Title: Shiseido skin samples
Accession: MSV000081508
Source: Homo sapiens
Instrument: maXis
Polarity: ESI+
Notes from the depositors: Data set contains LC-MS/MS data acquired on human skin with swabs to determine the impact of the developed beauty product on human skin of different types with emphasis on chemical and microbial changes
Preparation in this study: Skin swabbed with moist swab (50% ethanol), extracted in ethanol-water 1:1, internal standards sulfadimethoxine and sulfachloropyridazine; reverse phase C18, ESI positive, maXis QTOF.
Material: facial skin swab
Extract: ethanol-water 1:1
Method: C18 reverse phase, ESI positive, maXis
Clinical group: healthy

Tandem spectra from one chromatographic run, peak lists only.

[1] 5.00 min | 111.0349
strong (>30%): 95.3214 99.5306
medium (5-30%): 88.0172 90.5245 100.0344 100.5284 107.5171 108.5176

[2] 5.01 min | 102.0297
strong (>30%): 88.0201 97.0264
medium (5-30%): 84.9571 84.9669

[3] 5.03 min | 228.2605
strong (>30%): 139.0572 193.1180 198.0944 208.0929 208.9485

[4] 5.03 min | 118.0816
strong (>30%): 118.0848
medium (5-30%): 97.9823

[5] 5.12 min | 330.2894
strong (>30%): 294.2809 295.2707
medium (5-30%): 159.0960 191.1078 205.1205 219.0994 247.8869 253.1894 254.2486 255.2390 262.2463 276.9091 292.2621 294.9002 296.9295 312.2880 313.2465 317.0882
weak (<5%): 111.8399

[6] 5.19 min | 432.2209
strong (>30%): 119.0837 135.0808 415.2106
medium (5-30%): 107.0854 119.1213 120.0868 133.0646 147.1177 175.0518 181.0808 207.1030 233.0728 257.0294 279.1326 280.8362 281.1364 298.2724 301.1177 367.1460 412.0122 414.3318 416.2240

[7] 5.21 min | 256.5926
strong (>30%): 135.0802 169.0526 254.1041
medium (5-30%): 98.9735 136.1153 140.9888 143.0000 156.0439 179.0193 193.0584 203.0190 205.1415 228.0831 233.0415 237.1873 238.1841 240.0512 243.9102 245.0535 245.0939 245.2309 251.0698

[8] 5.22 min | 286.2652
strong (>30%): 81.0673 88.0747 106.0838 131.0838 137.1303 189.0718 213.8797 227.2045 254.1150 268.2643
medium (5-30%): 109.1002 153.0885 178.9985 197.1915 250.2518 267.1476 268.9546 269.2609 279.1455

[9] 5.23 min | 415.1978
strong (>30%): 119.0828 330.8340
medium (5-30%): 125.0612 135.0822 149.0967 192.8966 250.8661 253.9339 275.0875 277.2353 278.1723 312.8890 328.1758 331.1101 337.1400 349.2022 349.2271 365.1305 377.2609 386.0044 412.8723 413.0996

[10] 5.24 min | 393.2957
strong (>30%): 126.0518 268.2608 290.2381 290.9132 335.3027
medium (5-30%): 99.0444 137.1407 193.1299 209.0531 220.1256 237.0874 252.0224 283.1361 291.2392 319.2630 329.2615 335.1860 337.3088 349.2260 373.2010 390.7930 391.1867

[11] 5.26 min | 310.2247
strong (>30%): 99.9850 117.0972 119.0867 137.0921 175.0284 176.9050 214.0984 224.8881 230.8895 233.8863 257.8839 263.8769 266.8801 291.9105 292.9150 300.6718
medium (5-30%): 112.0018 210.8522 254.1363 275.1745 308.2493

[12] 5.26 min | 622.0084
strong (>30%): 133.0881 147.1009 177.1060
medium (5-30%): 87.0406 89.0560 134.0917 146.0910 159.1026 177.1506 219.1195 227.9318 283.1701 291.9324 298.1980 304.1842 305.1965 341.8093 456.9785 540.0297 578.7238 619.3751 620.3378

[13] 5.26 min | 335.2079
strong (>30%): 99.0435 125.0224 139.0416 214.9580 224.8604 231.1331 242.1760 250.0726 252.1449 264.9308 267.0919 271.1952 294.8973 333.1292 333.1621
medium (5-30%): 193.0411 308.3385

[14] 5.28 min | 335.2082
strong (>30%): 152.1146 213.1124 215.8871 227.1091 258.0193 263.0760 297.8970 308.9028 318.9176
medium (5-30%): 96.9454 124.1578 228.9794 290.8965 301.1818 309.0421 310.9984

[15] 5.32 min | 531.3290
strong (>30%): 95.0478 103.0743 133.0848 145.0893 227.2289 247.1247 275.1598 288.2972 337.1000 366.6689 367.1930 507.5085 529.3458 531.3263
medium (5-30%): 87.0423 235.1525 289.2969 325.1243 357.1293 357.1736 382.2142 508.0082

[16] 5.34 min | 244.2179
strong (>30%): 84.0086 123.1123 163.0322 183.1695 203.1174 204.9153 227.1990 227.2337 228.2039 234.1207 239.9407
medium (5-30%): 133.9160

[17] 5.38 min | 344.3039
strong (>30%): 308.2933 309.2963
medium (5-30%): 83.0836 86.0588 113.0952 119.0884 174.9759 225.2219 227.1759 240.2303 242.2433 251.0878 274.8755 275.1491 276.1752 278.2957 287.1343 288.1208 290.2855 303.2057 324.2198 327.3143

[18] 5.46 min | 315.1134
strong (>30%): 149.0611
medium (5-30%): 150.0348 150.0732 195.1997 230.0184 245.0743 253.9363 254.8754 265.1612 273.1914 281.1792 292.9056 298.3276 303.0479 306.1262 307.9099 313.1595

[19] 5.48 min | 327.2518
strong (>30%): 226.2154
medium (5-30%): 197.0467 212.9203 227.2179 235.1956 250.8678 276.7411 290.9118 291.2376 292.1461 299.2834 309.2244 311.2273
weak (<5%): 220.9175 265.8490 266.1595 269.2055 284.9640 285.0985 310.9508 325.1444

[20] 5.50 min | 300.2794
strong (>30%): 282.2775
medium (5-30%): 97.1069 109.0971 181.0467 182.1161 211.0632 211.2105 232.1202 239.1360 244.9414 245.0606 247.2406 252.2677 260.9768 265.2581 270.2797 280.2298 283.1861 283.2881 289.9088
weak (<5%): 189.0715 282.7273

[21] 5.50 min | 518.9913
strong (>30%): 433.9491 453.9690 507.4904 510.0072 517.3166
medium (5-30%): 123.1617 155.0976 168.1011 303.9181 310.8460 330.9763 340.0955 403.0852 417.8468 433.7365 435.2690 440.8368 454.8893 475.0080 508.0006 516.3790 518.9950

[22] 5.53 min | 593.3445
strong (>30%): 89.0578 133.0825 149.1053 177.1108 185.0455 191.1285 219.0811 221.1379 232.1123 239.1475 254.1386 267.1685 329.1855 355.1705 401.0219 419.2657 459.2087 523.3739 527.2848 591.2704 591.3320 591.4003

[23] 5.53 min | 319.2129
strong (>30%): 97.0993 111.1170 123.0769 145.0900 150.1206 167.1773 187.9070 221.1486 230.9273 234.9953 241.9343 263.0749 263.9156 266.8934 272.0312 277.0847 281.0642 281.9230 287.0853 296.9019 300.1837 317.1710

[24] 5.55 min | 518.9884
strong (>30%): 103.0716 133.0884 161.1000 227.1334 233.1909 243.9409 299.1205 341.1944 401.2662 424.1950 427.9180 433.8138 433.9447 444.2427 448.6899 498.4935 500.2216 507.5076 510.0036 517.3071 517.3890 518.9940

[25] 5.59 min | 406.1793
strong (>30%): 388.1838
medium (5-30%): 83.0825 109.0988 173.1160 207.0604 223.9236 241.9344 260.0185 268.2567 288.9146 313.2049 320.9784 328.2151 329.0177 370.8801 388.2742 388.8970 388.9491 389.1948 398.8431 403.2869 404.2841

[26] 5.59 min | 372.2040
strong (>30%): 162.0196
medium (5-30%): 201.0867 203.0874 237.1699 241.1356 245.0742 255.2336 259.1866 265.9572 268.2596 291.9038 306.1054 308.9036 324.1193 326.9484 331.1523 350.1590 351.6921 355.2129 357.1629 361.3744 370.2726

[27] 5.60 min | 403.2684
strong (>30%): 388.1791
medium (5-30%): 95.0454 143.0107 145.0985 177.1247 203.0926 207.0282 209.0683 227.0598 236.0515 245.0656 246.0129 249.1017 270.2432 292.0555 313.0195 354.8802 361.2401 385.2656 387.9797 393.7334 401.2651

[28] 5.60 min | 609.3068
strong (>30%): 89.0569 107.0579 117.0891 123.0784 133.0832 189.0853 220.1233 227.1500 279.1348 283.1788 314.9238 315.9579 327.2020 340.2444 384.2867 388.1842 399.2782 402.8461 410.9739 527.3536 576.4562 607.4116

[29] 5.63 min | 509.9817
strong (>30%): 133.0865 498.4983 507.4970
medium (5-30%): 103.0730 161.1119 168.9755 184.0667 209.1269 267.0552 268.2678 271.0864 293.1757 338.0342 342.2226 371.2528 395.4876 403.2194 477.9418 504.6504 507.2528 508.0004 508.3477

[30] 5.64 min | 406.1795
strong (>30%): 388.1769 404.2845
medium (5-30%): 95.0495 165.1250 212.1093 214.0115 223.1576 290.8992 298.2037 305.1046 305.1893 350.8741 368.8851 371.3458 372.2025 385.2550 389.2040 389.2854 396.2097 396.7228 403.2832 404.6548

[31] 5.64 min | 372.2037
strong (>30%): 162.0209 224.1020 251.1100 268.2609 343.8687
medium (5-30%): 107.0817 160.9148 163.0714 221.0620 255.2307 263.0774 265.9460 283.1151 297.1249 304.2866 310.2033 349.4012 355.0718 355.9398 370.2081

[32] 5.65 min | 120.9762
strong (>30%): 84.9576 102.9689
medium (5-30%): 99.9062

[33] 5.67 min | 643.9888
strong (>30%): 103.0745 115.0787 131.1048 133.0848 173.1015 177.1137 203.0696 233.0827 241.1364 285.0991 296.8899 337.2066 339.2605 365.8183 401.2064 446.3258 479.2968 507.3132 529.1431 534.7483 641.8922 642.4180

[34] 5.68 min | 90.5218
strong (>30%): 79.0184 88.0219 88.5247
medium (5-30%): 81.5251

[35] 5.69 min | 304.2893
strong (>30%): 91.0531 208.1243 212.2356 297.0688
medium (5-30%): 133.0991 211.0792 213.2424 224.8858 263.0059 270.9263 287.1183 295.1606

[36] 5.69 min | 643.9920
strong (>30%): 89.0583 133.1183 266.8482 325.1842 399.2343 415.8443 439.7304 578.8015 625.3715 641.9197 642.4130
medium (5-30%): 103.0723 133.0873 146.0917 215.8866 245.1528 404.9643 535.4056 563.0851 566.0899 641.3492 641.8876

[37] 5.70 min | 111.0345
strong (>30%): 88.0247 92.9388 99.0138

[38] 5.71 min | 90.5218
strong (>30%): 88.0229
medium (5-30%): 79.0148 90.5226

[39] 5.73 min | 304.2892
strong (>30%): 91.0514 91.0671 92.0577 212.2390 213.2441
medium (5-30%): 107.0687 211.9873

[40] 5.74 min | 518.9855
strong (>30%): 498.4932 507.4972 517.3121
medium (5-30%): 118.0922 125.0905 169.1384 177.1113 231.0546 265.1686 319.9350 327.2033 329.2168 351.3580 356.1534 361.2286 411.1833 421.2527 428.7884 445.1577 498.9855 508.0015 516.2632

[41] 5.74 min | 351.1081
strong (>30%): 123.0788 125.0944 170.0174 173.0805 206.1242 242.1431 251.1268 252.1261 269.1802 283.8984 300.9285 333.1957 335.1634 349.1973
medium (5-30%): 162.8745 244.1260 318.9071 348.0486

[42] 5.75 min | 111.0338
strong (>30%): 79.0173 88.0202 99.0130
medium (5-30%): 77.9964

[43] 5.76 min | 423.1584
strong (>30%): 405.1620
medium (5-30%): 279.0434 307.0051 351.1322 352.1336 369.1418 387.1489 405.4403 406.1648 407.1557
weak (<5%): 97.0972 163.1499 174.1553 223.9773 267.2643 277.0025 279.1556 323.1813 379.3013 396.0177 405.3478 407.3787

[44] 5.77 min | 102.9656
strong (>30%): 84.9607
medium (5-30%): 89.0191

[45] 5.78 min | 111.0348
strong (>30%): 74.9719 79.0152 88.0206 96.0086 97.0258
medium (5-30%): 77.9966 92.9840 108.0170

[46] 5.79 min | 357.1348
strong (>30%): 98.1012 167.1440 195.1181 264.1200 318.0814 345.1996 355.1465
medium (5-30%): 95.0499 151.0701 179.1400 185.0732 202.1496 211.0815 235.0872 240.2302 254.8746 263.2455 319.2405 321.2161 339.8830 347.1678

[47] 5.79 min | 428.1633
strong (>30%): 358.1506 405.1564 423.1884
medium (5-30%): 182.9715 238.0605 243.0891 246.9895 316.2709 343.1563 365.1331 369.1365 371.1489 389.1402 395.7142 398.9845 405.1221 406.1696 408.8918 409.0074 417.0131 418.2125 424.1727

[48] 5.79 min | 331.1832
strong (>30%): 95.0889 188.9625 232.1055 253.2122 259.2113 281.1608 313.1854 329.1552
medium (5-30%): 173.0490 175.9342 193.1625 241.0644 264.8742 267.9073 271.1522 276.8223 289.9122 290.8837 313.1492 314.1903 314.8850 329.1994

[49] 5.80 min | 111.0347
strong (>30%): 90.5248 98.5110 99.5318
medium (5-30%): 79.0185 81.5198 85.0090 89.5055 100.6806
weak (<5%): 99.5892

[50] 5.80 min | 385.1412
strong (>30%): 287.1934 367.1453
medium (5-30%): 144.0995 197.1056 209.0565 225.1574 241.1488 243.1640 257.1417 261.1744 263.1996 269.1845 269.2424 279.1875 296.2937 305.1920 326.1563 348.0168 353.2129 367.2941 368.1461 368.2559

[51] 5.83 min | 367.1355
strong (>30%): 241.1400 259.1546 261.1698 287.1911 305.1946
medium (5-30%): 177.1673 184.0706 225.1499 230.1005 243.1643 247.0927 260.1554 263.2059 269.1753 277.1712 287.2876 305.2291 308.2914 309.8721 312.9284 349.1306 350.1287

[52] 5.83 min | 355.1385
strong (>30%): 142.9353 161.0069 191.1425 208.9635 217.0727 220.1684 228.8524 256.8705 272.8872 280.0747 290.1485 296.1932 297.2160 308.9030 317.2078 342.3884 353.0831 353.1729
medium (5-30%): 117.0892

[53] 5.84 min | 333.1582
strong (>30%): 253.2151 254.8785
medium (5-30%): 99.0845 149.0585 231.0627 254.2253 263.1038 313.1974 331.2025 331.2983
weak (<5%): 253.0422

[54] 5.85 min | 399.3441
strong (>30%): 296.2937
medium (5-30%): 297.2969

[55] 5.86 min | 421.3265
strong (>30%): 351.1329 387.1587 405.1654
medium (5-30%): 139.0151 212.8543 229.0758 231.0951 234.9455 247.0909 255.0312 277.0054 281.0921 283.1441 283.2734 291.0132 295.0384 315.0896 331.6778 365.8699 367.1756 396.1920 419.2719

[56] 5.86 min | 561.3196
strong (>30%): 100.0646 117.0851 243.1232 283.2554 299.1208 319.9292 322.2851 327.2102 377.2201 389.8543 421.2381 426.8343 430.1534 435.2867 441.4002 449.2602 455.3046 462.5517 505.3128 527.0750 549.9037 559.1229

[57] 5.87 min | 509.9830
strong (>30%): 507.5024
medium (5-30%): 83.0487 135.1138 145.1172 147.1016 155.0963 230.9904 234.1538 242.1677 267.2056 273.0670 301.0201 377.1584 413.2001 413.9390 428.2500 437.3263 454.9331 458.3553 462.7534 507.8682 508.0131

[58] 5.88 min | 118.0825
strong (>30%): 118.0883
weak (<5%): 118.1289

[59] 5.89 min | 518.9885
strong (>30%): 89.0597 162.9216 166.1175 199.1080 223.1009 247.0836 248.9095 322.0227 350.1471 405.7881 407.2509 431.8334 438.1954 451.9886 498.4919 499.0291 507.5549 507.6675 514.9764 516.3618 516.5406 517.3274

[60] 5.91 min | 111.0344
strong (>30%): 79.0153 87.0045 90.0055 99.0130 101.0121
medium (5-30%): 99.1287

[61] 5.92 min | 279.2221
strong (>30%): 81.0685 95.0839 109.1003 123.1145 137.1309 165.1615 173.1295 177.1252 191.1396 209.1560 261.2216
medium (5-30%): 107.0886 111.0854 131.0839 149.1333 152.1676 153.1134 159.1163 165.1258 195.1350 211.9555 217.1984

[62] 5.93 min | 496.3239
strong (>30%): 93.0712 95.0853 104.1039 133.0817 185.0895 207.1390 213.1013 217.0768 227.2010 233.7853 252.0583 306.6706 346.1891 358.6993 369.0507 377.1178 389.1489 393.0153 400.8207 429.8368 478.3347 486.7699

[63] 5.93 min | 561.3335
strong (>30%): 117.0804 133.0851 151.1112 161.1116 165.1050 170.8588 177.1119 191.1317 239.1303 247.0938 327.1426 335.2213 336.6608 380.3819 384.8407 387.1567 396.0595 418.2470 494.2961 559.2904 559.3315
medium (5-30%): 297.1188
